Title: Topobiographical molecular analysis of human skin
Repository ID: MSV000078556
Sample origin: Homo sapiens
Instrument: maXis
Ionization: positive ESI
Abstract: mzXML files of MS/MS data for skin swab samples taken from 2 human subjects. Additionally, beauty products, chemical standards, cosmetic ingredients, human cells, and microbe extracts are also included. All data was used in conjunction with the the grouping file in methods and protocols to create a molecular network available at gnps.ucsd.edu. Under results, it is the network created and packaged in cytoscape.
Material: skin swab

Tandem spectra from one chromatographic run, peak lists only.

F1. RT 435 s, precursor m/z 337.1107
m/z Intensität
135.1157 73
150.0599 77
223.1669 81
270.8730 73
287.8416 100
335.1156 77

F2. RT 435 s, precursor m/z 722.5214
m/z Intensität
102.0685 10
157.1038 9
228.1366 9
291.2077 10
329.2149 15
340.4082 10
366.1283 9
426.9379 10
443.2937 12
460.3706 10
530.8560 9
719.4352 13
719.5565 10
722.5126 100

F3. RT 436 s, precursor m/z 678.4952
m/z Intensität
188.1069 19
199.1177 16
243.1502 18
283.2648 27
293.6964 16
309.2779 26
337.1060 72
339.1072 22
365.1365 100
481.7809 15
565.0159 17
674.5298 18
675.5129 17
676.9359 25

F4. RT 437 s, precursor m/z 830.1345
m/z Intensität
115.1126 32
117.0914 22
159.1337 17
173.1532 100
174.1574 22
175.1340 16
214.1537 19
227.2044 21
231.1922 49
233.1724 17
289.2376 39
298.7419 24
365.7834 17
826.5387 15

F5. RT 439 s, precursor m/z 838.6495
m/z Intensität
115.1109 45
117.0926 64
173.1542 100
175.1321 50
176.1329 22
231.1971 62
233.1743 68
234.1807 27
337.1002 23
371.2329 22
485.3459 23
830.1439 31
830.6149 23
836.0935 20

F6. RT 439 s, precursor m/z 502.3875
m/z Intensität
115.0763 79
145.9600 79
166.0873 96
226.8976 92
241.1428 92
243.1467 92
278.8856 92
287.1501 79
321.8678 87
388.3286 100
443.0836 79
482.3127 92
483.3437 83
490.7985 92

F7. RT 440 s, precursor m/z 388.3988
m/z Intensität
217.0873 73
275.1596 67
280.0322 73
296.3321 100
297.3461 63
349.0439 63
354.3172 100
368.3853 57
386.3800 87

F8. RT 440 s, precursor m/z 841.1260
m/z Intensität
115.1123 15
117.0896 8
145.1230 5
173.1528 21
175.1307 8
231.1961 11
233.1754 11
289.2312 5
429.2885 5
838.0241 5
838.6383 88
839.1348 100
839.4755 6
841.1138 64

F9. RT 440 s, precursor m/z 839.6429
m/z Intensität
115.1116 37
117.0930 34
159.1392 10
173.1518 20
174.1584 20
175.1304 8
214.1562 12
231.1942 16
233.1744 12
243.1901 9
349.2546 9
830.0953 10
837.9986 9
839.6395 100

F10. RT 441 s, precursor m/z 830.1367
m/z Intensität
115.1131 20
117.0911 44
173.1551 38
175.1336 17
231.1936 29
232.2009 15
233.1731 32
269.7143 15
289.2349 23
291.2128 16
298.7449 29
356.7793 22
366.2876 15
830.1257 100

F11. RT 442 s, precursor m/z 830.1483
m/z Intensität
115.1118 35
116.1132 35
117.0891 46
173.1522 100
174.1583 34
231.1965 44
233.1731 48
269.7151 30
289.2386 34
291.2170 47
298.7423 38
301.2286 30
446.8100 31
656.4890 29

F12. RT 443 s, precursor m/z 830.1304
m/z Intensität
115.1101 52
117.0909 24
173.1547 73
175.1353 30
231.1949 24
232.1983 19
233.1747 30
255.1568 21
269.7181 21
289.2349 27
311.2958 20
328.2715 21
405.3174 16
830.1222 100

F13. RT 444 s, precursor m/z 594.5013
m/z Intensität
145.1215 100
146.1232 15
177.1157 15
217.1799 22
218.1873 10
243.1468 9
249.1512 11
289.2385 25
301.2812 9
310.2784 11
395.3300 9
577.4641 10
578.4608 18
585.3922 9

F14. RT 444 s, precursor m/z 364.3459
m/z Intensität
106.0329 36
133.0862 32
133.1170 47
151.1025 62
157.1185 40
164.0770 38
169.1944 40
179.0924 42
243.0979 36
300.9638 40
319.2907 40
347.3140 100
348.3151 26

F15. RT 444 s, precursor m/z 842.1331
m/z Intensität
115.1110 16
117.0904 24
133.0834 9
173.1530 21
174.1597 6
175.1310 10
191.1654 8
231.1979 9
233.1725 18
283.2620 27
838.6351 79
839.1367 100
839.6351 39
840.1385 52

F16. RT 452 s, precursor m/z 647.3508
m/z Intensität
188.1029 9
195.0565 11
221.1405 11
286.2885 10
301.7473 10
337.1076 37
338.0972 14
478.0349 10
490.8517 10
527.3951 31
528.3898 18
567.3815 13
567.4416 11
647.3427 100

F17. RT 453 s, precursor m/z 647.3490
m/z Intensität
128.9547 8
175.1342 7
203.1581 7
205.0127 7
276.1600 7
283.1217 10
309.1286 8
309.1973 7
337.1009 15
359.2821 8
567.4482 12
600.8155 8
645.3441 7
647.3429 100

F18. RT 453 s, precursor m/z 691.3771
m/z Intensität
101.9659 9
159.0985 8
166.0926 8
221.1399 15
233.1767 11
243.1624 9
265.1477 8
291.2176 8
337.1145 10
367.2662 8
571.4194 27
670.4119 8
689.5001 9
691.3692 100

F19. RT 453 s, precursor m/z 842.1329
m/z Intensität
115.1116 16
117.0900 10
173.1541 27
231.1938 4
233.1770 9
234.1811 4
369.2549 6
371.2415 4
830.1226 6
838.5561 4
838.6361 49
839.1384 100
839.6376 62
840.1412 33

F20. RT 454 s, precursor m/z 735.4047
m/z Intensität
243.1532 8
337.2023 7
405.3347 7
459.3173 10
615.4412 23
634.4617 11
725.4982 7
729.4631 7
731.5571 12
732.5883 7
733.5090 7
733.5656 8
733.8298 7
735.3950 100

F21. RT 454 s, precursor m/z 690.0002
m/z Intensität
124.0755 12
133.0882 17
144.0784 10
146.0964 11
311.2881 15
365.1374 15
589.4257 21
590.4368 26
611.4717 15
679.9333 13
684.8120 11
686.5425 55
687.5480 22
689.9941 100

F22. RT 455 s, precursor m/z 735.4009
m/z Intensität
117.0899 5
142.9415 5
175.1316 7
184.0740 5
287.1503 6
365.1385 6
572.4261 7
615.4417 26
616.4511 8
634.4534 8
635.4619 6
655.5124 7
732.5721 7
735.3936 100

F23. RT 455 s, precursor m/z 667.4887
m/z Intensität
133.0864 31
145.1039 28
177.1094 29
221.1324 23
365.1344 28
377.2047 34
382.1983 25
495.7045 27
526.2755 23
584.4747 63
585.4728 28
589.4318 100
590.4284 23
661.4373 24

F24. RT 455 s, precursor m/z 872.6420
m/z Intensität
109.0990 17
177.1110 8
309.2322 9
309.2756 39
310.2795 17
330.2361 9
353.3003 7
732.8549 8
735.3904 10
857.6176 11
868.4789 12
870.6332 8
871.1417 8
872.6315 100

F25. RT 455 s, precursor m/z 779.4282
m/z Intensität
114.1038 34
199.9741 34
223.8861 36
239.0943 44
298.7296 34
374.1142 34
614.0897 45
615.4428 42
659.4671 100
659.6094 39
660.4712 75
672.4417 38
678.4890 50
679.4764 66

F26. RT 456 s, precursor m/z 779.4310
m/z Intensität
91.0580 23
234.0874 26
329.3123 23
616.4594 23
616.8765 27
659.4684 100
660.4713 51
661.4847 25
677.4670 37
678.4836 49
679.4865 54
699.5189 25
700.5048 26
765.3829 25

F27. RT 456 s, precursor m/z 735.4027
m/z Intensität
124.0754 8
175.1307 12
285.3138 9
295.7030 10
327.9279 7
435.3092 8
615.4437 17
616.4570 10
618.4515 10
642.8465 9
655.4946 13
674.7637 9
709.4439 8
735.3934 100

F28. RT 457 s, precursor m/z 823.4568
m/z Intensität
115.1105 23
117.0920 33
173.1546 79
175.1321 50
233.1733 35
234.1828 19
291.2177 35
309.2792 20
523.3821 14
703.4965 26
704.4989 21
722.5049 15
723.5156 17
823.4476 100

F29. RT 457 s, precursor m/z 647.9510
m/z Intensität
102.0684 10
133.0848 18
144.0772 10
178.1120 11
333.1888 13
337.1030 34
338.1066 15
342.7853 10
430.3374 10
589.0656 11
636.9491 29
637.4478 16
645.4672 37
645.9656 100

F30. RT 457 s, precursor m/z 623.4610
m/z Intensität
111.0746 7
117.0900 6
124.0763 8
133.0831 26
146.0972 6
225.2538 9
377.2188 8
419.2782 7
612.7263 6
614.9423 12
615.4421 13
619.7692 8
620.4235 7
623.4535 100
